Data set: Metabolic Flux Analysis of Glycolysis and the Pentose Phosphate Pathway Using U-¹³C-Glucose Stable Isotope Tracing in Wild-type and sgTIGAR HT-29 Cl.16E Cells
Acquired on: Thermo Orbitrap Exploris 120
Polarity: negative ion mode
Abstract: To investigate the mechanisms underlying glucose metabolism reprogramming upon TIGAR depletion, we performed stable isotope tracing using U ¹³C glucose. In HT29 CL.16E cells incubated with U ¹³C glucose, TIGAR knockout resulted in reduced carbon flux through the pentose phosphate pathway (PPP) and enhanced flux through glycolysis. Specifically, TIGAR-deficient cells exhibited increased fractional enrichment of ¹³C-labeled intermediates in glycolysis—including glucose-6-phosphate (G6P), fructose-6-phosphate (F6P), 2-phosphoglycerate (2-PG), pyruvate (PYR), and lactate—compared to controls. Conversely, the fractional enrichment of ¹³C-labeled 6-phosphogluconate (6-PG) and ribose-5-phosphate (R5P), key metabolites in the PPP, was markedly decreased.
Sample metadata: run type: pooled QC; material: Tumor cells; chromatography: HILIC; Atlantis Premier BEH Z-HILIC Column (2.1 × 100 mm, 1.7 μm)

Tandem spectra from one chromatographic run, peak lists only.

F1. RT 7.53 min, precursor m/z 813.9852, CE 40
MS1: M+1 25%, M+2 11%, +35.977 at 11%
m/z (Th) & RA \\
78.959 & 7 \\
145.099 & 3 \\
201.071 & 30 \\
202.079 & 100 \\
203.087 & 84 \\
213.212 & 4 \\
442.793 & 3 \\

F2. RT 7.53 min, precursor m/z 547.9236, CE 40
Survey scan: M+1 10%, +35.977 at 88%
m/z (Th) & RA \\
78.959 & 11 \\
201.071 & 39 \\
202.079 & 100 \\
203.087 & 87 \\
322.849 & 5 \\

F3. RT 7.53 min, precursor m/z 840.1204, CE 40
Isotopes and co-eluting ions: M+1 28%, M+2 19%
m/z (Th) & RA \\
61.988 & 5 \\
170.826 & 4 \\
201.072 & 41 \\
202.079 & 100 \\
203.087 & 87 \\
301.812 & 3 \\
340.843 & 4 \\
544.362 & 3 \\

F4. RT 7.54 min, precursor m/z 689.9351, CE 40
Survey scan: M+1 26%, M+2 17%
m/z (Th) & RA \\
78.959 & 7 \\
90.064 & 4 \\
201.029 & 3 \\
201.071 & 34 \\
202.079 & 100 \\
203.087 & 90 \\
359.220 & 3 \\
472.449 & 3 \\
629.940 & 3 \\

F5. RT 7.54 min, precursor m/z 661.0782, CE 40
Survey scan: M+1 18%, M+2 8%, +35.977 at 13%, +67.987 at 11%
m/z (Th) & RA \\
59.910 & 3 \\
80.031 & 4 \\
141.016 & 4 \\
145.099 & 12 \\
201.071 & 28 \\
202.079 & 100 \\
203.087 & 84 \\
246.981 & 4 \\
333.065 & 4 \\
415.070 & 6 \\
489.474 & 3 \\

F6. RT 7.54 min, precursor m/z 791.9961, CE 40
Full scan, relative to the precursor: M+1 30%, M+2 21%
m/z (Th) & RA \\
201.072 & 31 \\
202.079 & 100 \\
203.087 & 79 \\
330.990 & 3 \\

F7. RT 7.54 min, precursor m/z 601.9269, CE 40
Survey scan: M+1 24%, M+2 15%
m/z (Th) & RA \\
61.988 & 4 \\
99.939 & 3 \\
201.072 & 30 \\
202.079 & 100 \\
203.087 & 82 \\
316.830 & 3 \\

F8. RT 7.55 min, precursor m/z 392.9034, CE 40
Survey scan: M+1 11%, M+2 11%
m/z (Th) & RA \\
78.960 & 5 \\
201.072 & 45 \\
202.079 & 100 \\
203.087 & 85 \\
260.861 & 4 \\
278.872 & 27 \\
392.903 & 12 \\

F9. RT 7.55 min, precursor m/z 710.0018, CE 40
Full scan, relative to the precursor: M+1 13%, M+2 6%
m/z (Th) & RA \\
78.959 & 7 \\
81.962 & 3 \\
201.072 & 31 \\
202.079 & 100 \\
203.087 & 84 \\

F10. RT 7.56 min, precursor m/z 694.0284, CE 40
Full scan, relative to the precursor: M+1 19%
m/z (Th) & RA \\
78.959 & 22 \\
201.072 & 32 \\
202.079 & 100 \\
203.087 & 90 \\
322.849 & 14 \\
340.854 & 3 \\
358.863 & 4 \\
364.861 & 4 \\
436.880 & 5 \\
525.943 & 4 \\
547.922 & 15 \\

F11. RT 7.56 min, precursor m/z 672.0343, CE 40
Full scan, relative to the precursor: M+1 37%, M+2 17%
m/z (Th) & RA \\
198.906 & 8 \\
201.071 & 32 \\
202.079 & 100 \\
203.087 & 92 \\
300.854 & 19 \\
318.865 & 4 \\
342.865 & 3 \\
525.931 & 21 \\

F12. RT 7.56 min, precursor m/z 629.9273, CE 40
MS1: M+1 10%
m/z (Th) & RA \\
78.959 & 8 \\
201.071 & 35 \\
202.079 & 100 \\
202.979 & 3 \\
203.087 & 81 \\
344.831 & 6 \\
569.893 & 3 \\

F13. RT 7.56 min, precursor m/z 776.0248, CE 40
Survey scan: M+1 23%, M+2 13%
m/z (Th) & RA \\
78.959 & 10 \\
201.071 & 31 \\
202.079 & 100 \\
203.087 & 89 \\
569.908 & 4 \\

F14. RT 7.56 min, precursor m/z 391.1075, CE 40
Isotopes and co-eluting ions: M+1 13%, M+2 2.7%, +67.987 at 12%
m/z (Th) & RA \\
59.014 & 4 \\
141.017 & 4 \\
145.098 & 29 \\
201.071 & 27 \\
202.079 & 100 \\
203.087 & 86 \\
227.102 & 11 \\

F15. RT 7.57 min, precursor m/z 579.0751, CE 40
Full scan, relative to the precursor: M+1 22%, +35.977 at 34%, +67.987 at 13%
m/z (Th) & RA \\
112.007 & 3 \\
145.098 & 7 \\
201.071 & 36 \\
202.079 & 100 \\
203.087 & 85 \\
217.958 & 3 \\
227.101 & 4 \\
246.981 & 3 \\
249.130 & 3 \\
415.069 & 5 \\

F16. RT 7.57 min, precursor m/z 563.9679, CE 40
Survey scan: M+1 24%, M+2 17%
m/z (Th) & RA \\
71.055 & 3 \\
78.959 & 9 \\
198.906 & 5 \\
201.072 & 35 \\
202.079 & 100 \\
203.087 & 89 \\
278.872 & 72 \\
291.939 & 7 \\
296.881 & 4 \\
309.947 & 4 \\
374.889 & 6 \\
392.901 & 8 \\
398.253 & 3 \\
485.936 & 4 \\
503.947 & 38 \\
521.959 & 12 \\

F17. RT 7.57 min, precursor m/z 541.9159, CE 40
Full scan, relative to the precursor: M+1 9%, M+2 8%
m/z (Th) & RA \\
78.959 & 13 \\
201.072 & 31 \\
202.079 & 100 \\
202.980 & 3 \\
203.087 & 86 \\
541.912 & 3 \\

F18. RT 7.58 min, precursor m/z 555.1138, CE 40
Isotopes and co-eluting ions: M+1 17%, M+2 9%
m/z (Th) & RA \\
59.014 & 3 \\
145.099 & 9 \\
175.958 & 3 \\
201.071 & 37 \\
202.079 & 100 \\
203.087 & 91 \\
227.102 & 6 \\
279.151 & 4 \\

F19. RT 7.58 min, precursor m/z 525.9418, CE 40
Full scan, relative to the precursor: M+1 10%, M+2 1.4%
m/z (Th) & RA \\
78.959 & 91 \\
96.970 & 9 \\
110.036 & 5 \\
180.908 & 8 \\
198.906 & 4 \\
201.071 & 33 \\
202.079 & 100 \\
203.087 & 83 \\
211.001 & 13 \\
294.940 & 8 \\
300.859 & 7 \\
312.950 & 10 \\
322.045 & 5 \\
405.986 & 18 \\
414.899 & 13 \\
507.928 & 6 \\
525.937 & 25 \\

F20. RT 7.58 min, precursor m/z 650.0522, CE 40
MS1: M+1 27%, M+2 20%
m/z (Th) & RA \\
61.988 & 3 \\
201.071 & 39 \\
202.079 & 100 \\
203.087 & 85 \\
260.863 & 5 \\
278.873 & 18 \\
503.948 & 11 \\
521.959 & 5 \\

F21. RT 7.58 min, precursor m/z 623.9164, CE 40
m/z (Th) & RA \\
71.038 & 3 \\
78.959 & 14 \\
201.071 & 33 \\
202.079 & 100 \\
203.034 & 3 \\
203.087 & 89 \\
525.938 & 4 \\
563.885 & 4 \\
606.925 & 3 \\

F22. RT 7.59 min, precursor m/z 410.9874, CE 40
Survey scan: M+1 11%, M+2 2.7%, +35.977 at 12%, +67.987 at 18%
m/z (Th) & RA \\
59.014 & 24 \\
78.959 & 4 \\
141.005 & 3 \\
141.016 & 14 \\
201.072 & 33 \\
202.079 & 100 \\
202.103 & 5 \\
203.087 & 89 \\
246.981 & 18 \\
312.951 & 4 \\
328.985 & 5 \\

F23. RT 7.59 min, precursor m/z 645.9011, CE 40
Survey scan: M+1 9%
m/z (Th) & RA \\
78.959 & 12 \\
201.071 & 36 \\
202.079 & 100 \\
203.087 & 88 \\
456.477 & 3 \\
497.601 & 3 \\

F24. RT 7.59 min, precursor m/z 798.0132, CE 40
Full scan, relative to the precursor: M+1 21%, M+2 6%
m/z (Th) & RA \\
78.959 & 7 \\
145.099 & 3 \\
201.072 & 33 \\
202.079 & 100 \\
202.979 & 4 \\
203.087 & 88 \\
209.219 & 3 \\
293.338 & 3 \\

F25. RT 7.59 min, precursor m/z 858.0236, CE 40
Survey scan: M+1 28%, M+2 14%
m/z (Th) & RA \\
201.072 & 36 \\
202.079 & 100 \\
203.087 & 86 \\

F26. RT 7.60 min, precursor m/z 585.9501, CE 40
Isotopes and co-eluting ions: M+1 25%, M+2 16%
m/z (Th) & RA \\
61.988 & 3 \\
78.959 & 6 \\
198.906 & 10 \\
201.072 & 33 \\
202.079 & 100 \\
203.087 & 82 \\
300.853 & 20 \\
482.923 & 5 \\
525.928 & 20 \\

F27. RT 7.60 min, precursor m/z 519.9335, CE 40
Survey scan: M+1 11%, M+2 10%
m/z (Th) & RA \\
78.959 & 9 \\
158.926 & 7 \\
201.071 & 35 \\
202.079 & 100 \\
203.087 & 84 \\

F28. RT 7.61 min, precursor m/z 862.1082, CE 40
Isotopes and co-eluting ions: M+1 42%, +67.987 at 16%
m/z (Th) & RA \\
61.988 & 4 \\
78.959 & 3 \\
201.071 & 41 \\
202.079 & 100 \\
203.087 & 95 \\

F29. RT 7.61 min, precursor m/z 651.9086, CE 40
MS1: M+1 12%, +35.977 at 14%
m/z (Th) & RA \\
78.959 & 5 \\
201.072 & 27 \\
202.079 & 100 \\
203.087 & 79 \\
606.876 & 4 \\

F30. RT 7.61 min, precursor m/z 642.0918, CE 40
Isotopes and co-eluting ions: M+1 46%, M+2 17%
m/z (Th) & RA \\
201.071 & 33 \\
202.079 & 100 \\
203.087 & 78 \\
